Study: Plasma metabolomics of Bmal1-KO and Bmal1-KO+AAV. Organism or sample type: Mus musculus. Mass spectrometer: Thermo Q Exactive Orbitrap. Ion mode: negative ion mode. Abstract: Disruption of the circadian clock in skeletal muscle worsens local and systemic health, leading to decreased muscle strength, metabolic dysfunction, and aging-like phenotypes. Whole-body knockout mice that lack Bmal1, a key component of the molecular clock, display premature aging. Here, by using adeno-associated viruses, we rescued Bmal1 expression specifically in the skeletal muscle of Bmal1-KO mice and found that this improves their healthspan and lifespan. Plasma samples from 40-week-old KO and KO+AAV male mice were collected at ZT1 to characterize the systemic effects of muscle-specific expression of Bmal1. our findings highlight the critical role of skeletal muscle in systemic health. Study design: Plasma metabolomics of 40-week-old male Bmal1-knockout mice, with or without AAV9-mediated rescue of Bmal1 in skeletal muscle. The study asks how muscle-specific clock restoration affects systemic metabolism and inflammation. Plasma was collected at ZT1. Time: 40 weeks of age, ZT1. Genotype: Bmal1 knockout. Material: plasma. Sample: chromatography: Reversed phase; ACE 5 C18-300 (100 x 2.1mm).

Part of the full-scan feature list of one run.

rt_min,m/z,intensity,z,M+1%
7.68,128.959,1.3e5,-,-
7.68,180.899,1.3e5,-,-
7.68,126.986,1.1e5,-,-
7.68,170.871,1.1e5,-,-
7.68,113.989,1.1e5,-,-
7.68,514.283,1.0e5,1,31
7.68,231.931,9.9e4,1,16
7.68,180.973,3.2e5,1,4
7.68,102.956,3.1e5,-,-
7.68,248.960,1.9e5,-,-
7.68,206.045,1.3e5,-,-
7.68,104.953,1.1e5,-,-
7.68,132.868,9.7e4,-,-
7.69,423.151,2.0e5,1,21
7.69,313.097,1.5e5,1,18
7.69,271.075,1.1e5,-,-
7.70,157.011,3.6e5,-,-
7.70,411.126,1.7e5,1,18
7.71,220.064,2.6e5,1,12
7.73,285.134,3.1e5,1,16
7.73,261.049,2.1e5,1,11
7.73,252.978,1.2e5,1,9
7.74,311.959,1.5e5,1,7
7.74,144.045,1.1e5,-,-
7.74,233.943,9.9e4,-,-
7.75,251.067,7.2e5,1,12
7.75,287.997,1.4e5,-,-
7.76,152.035,4.8e5,1,7
7.76,215.997,3.4e5,1,7
7.76,199.059,2.8e5,1,10
7.76,254.012,2.7e5,-,-
7.76,290.063,2.4e5,1,12
7.76,342.075,1.9e5,1,18
7.76,227.103,1.5e5,-,-
7.76,336.058,1.1e5,1,37
7.76,405.074,1.1e5,-,-
7.76,402.055,1.0e5,-,-
7.77,131.994,4.8e5,-,-
7.77,282.988,1.5e5,-,-
7.77,187.097,1.2e5,-,-
7.77,216.124,9.7e4,-,-
7.77,256.080,9.5e4,-,-
7.77,258.043,9.5e4,-,-
7.77,295.056,5.0e5,1,16
7.77,117.019,3.5e5,-,-
7.77,229.017,2.5e5,-,-
7.77,234.080,2.1e5,-,-
7.77,503.179,1.4e5,1,36
7.77,186.077,1.3e5,-,-
7.77,203.384,1.2e5,-,-
7.77,206.410,1.0e5,-,-
7.77,306.101,6.0e5,1,17
7.77,500.160,3.1e5,-,-
7.77,338.091,2.8e5,1,15
7.77,291.017,2.2e5,-,-
7.77,246.992,1.3e5,-,-
7.77,299.074,1.1e5,-,-
7.78,448.146,4.2e5,1,27
7.78,220.082,2.4e5,-,-
7.78,165.019,1.2e5,-,-
7.78,75.030,1.1e5,-,-
7.78,652.227,1.0e5,-,-
7.78,162.023,9.4e4,-,-
7.78,272.059,3.2e5,-,-
7.78,661.263,3.0e5,1,44
7.78,451.166,1.9e5,-,-
7.78,182.045,1.7e5,-,-
7.78,187.061,9.5e4,-,-
7.78,252.107,4.4e5,-,-
7.78,242.077,3.4e5,-,-
7.78,142.066,2.6e5,-,-
7.78,145.085,1.6e5,-,-
7.78,244.074,1.4e5,-,-
7.78,269.041,1.3e5,-,-
7.78,225.077,1.1e5,-,-
7.79,239.059,3.9e5,-,-
7.79,214.108,3.0e5,-,-
7.79,74.024,2.2e5,-,-
7.79,241.056,1.3e5,-,-
7.79,138.056,1.2e5,-,-
7.79,162.111,1.1e5,-,-
7.79,116.928,1.0e5,-,-
7.79,249.087,6.8e5,-,-
7.79,658.243,3.3e5,1,40
7.79,217.061,2.4e5,-,-
7.79,88.987,2.0e5,-,-
7.79,247.028,1.7e5,-,-
7.79,494.143,1.6e5,1,41
7.79,455.068,1.5e5,-,-
7.79,501.163,1.3e5,-,-
7.79,75.030,1.2e5,-,-
7.79,238.090,1.2e5,-,-
7.79,170.082,1.2e5,-,-
7.79,405.144,1.1e5,-,-
7.79,243.123,1.0e5,-,-
7.79,88.003,1.0e5,-,-
7.79,186.056,9.7e4,-,-
7.79,230.012,6.2e5,-,-
7.79,224.056,4.5e5,-,-
7.79,262.126,1.5e5,-,-
